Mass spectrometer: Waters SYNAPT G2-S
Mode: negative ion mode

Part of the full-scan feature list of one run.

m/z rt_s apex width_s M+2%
407.175 398 4.0e2 12 -
153.019 398 3.6e2 68 -
313.062 398 3.3e2 9 -
333.148 398 3.2e2 8 -
720.995 398 3.1e2 9 -
555.119 398 2.5e2 9 -
270.171 399 3.0e3 6 -
271.155 399 2.1e3 4 -
513.140 399 2.0e3 3 -
431.226 399 1.3e3 8 -
307.032 399 8.0e2 10 -
233.093 399 5.4e2 8 -
441.086 399 3.7e2 7 -
412.206 399 3.4e2 10 -
497.241 399 3.2e2 11 -
225.056 399 2.8e2 8 -
116.035 400 4.4e3 3 -
157.123 400 2.5e3 4 -
346.169 400 1.4e3 8 -
365.159 400 1.1e3 4 -
275.095 400 8.8e2 4 -
127.112 400 8.6e2 3 -
273.171 400 7.9e2 6 -
536.252 400 6.8e2 6 -
209.117 400 6.0e2 7 -
378.158 400 5.3e2 6 -
425.217 400 4.1e2 8 -
155.108 400 4.0e2 6 -
468.951 400 3.9e2 10 -
254.139 401 3.6e3 4 -
267.160 401 1.8e3 4 -
509.240 401 1.1e3 4 -
404.175 401 9.9e2 16 -
263.128 401 8.8e2 5 -
367.048 401 4.9e2 10 -
339.181 401 3.8e2 13 -
228.133 401 2.9e2 10 -
242.176 402 4.5e3 3 -
212.129 402 3.3e3 3 -
385.187 402 3.1e3 5 -
417.213 402 2.3e3 5 -
237.112 402 2.9e2 10 -
179.108 402 2.7e2 4 -
323.187 402 2.6e2 11 -
265.144 403 3.0e3 4 -
197.154 403 2.5e3 4 -
429.213 403 9.3e2 24 -
464.184 403 7.2e2 3 -
301.039 403 3.5e2 13 -
418.222 403 3.3e2 15 -
319.121 403 2.7e2 15 -
486.090 403 2.7e2 16 -
219.106 404 1.3e3 3 -
294.171 404 1.1e3 5 -
288.091 404 8.2e2 8 -
257.175 404 8.0e2 5 -
248.129 404 7.3e2 9 -
225.149 404 6.9e2 4 -
443.227 404 4.7e2 6 -
283.151 404 4.0e2 7 -
411.075 404 3.0e2 7 -
386.958 404 2.5e2 9 -
425.182 406 1.8e3 5 -
393.028 406 1.0e3 8 -
291.000 406 7.3e2 11 -
539.251 406 7.2e2 6 -
362.147 406 7.1e2 6 -
370.984 406 6.2e2 10 -
243.033 406 5.5e2 9 -
313.072 406 4.8e2 8 -
469.206 406 3.2e2 8 -
267.091 406 2.9e2 18 -
403.234 407 3.1e3 5 -
268.155 407 2.1e3 5 -
345.155 407 1.6e3 6 -
381.191 407 1.0e3 6 -
239.129 407 6.2e2 5 -
178.984 407 4.6e2 11 -
383.044 407 4.3e2 8 -
247.011 407 4.3e2 10 -
439.163 407 2.7e2 5 -
429.177 408 4.0e3 5 -
212.128 408 2.7e3 5 -
281.139 408 1.6e3 11 -
362.070 408 9.5e2 6 -
337.039 408 8.8e2 12 -
313.165 408 6.2e2 7 -
358.169 408 4.5e2 7 -
325.200 408 3.6e2 36 -
622.330 408 3.2e2 5 -
323.189 408 2.4e2 9 -
236.129 408 2.4e2 14 -
255.160 409 2.1e3 5 -
288.127 409 1.7e3 11 -
215.128 409 1.0e3 7 -
213.022 409 8.1e2 12 -
377.176 409 4.1e2 10 -
350.163 409 3.8e2 9 -
271.060 409 2.8e2 9 -
953.435 409 2.5e2 5 -
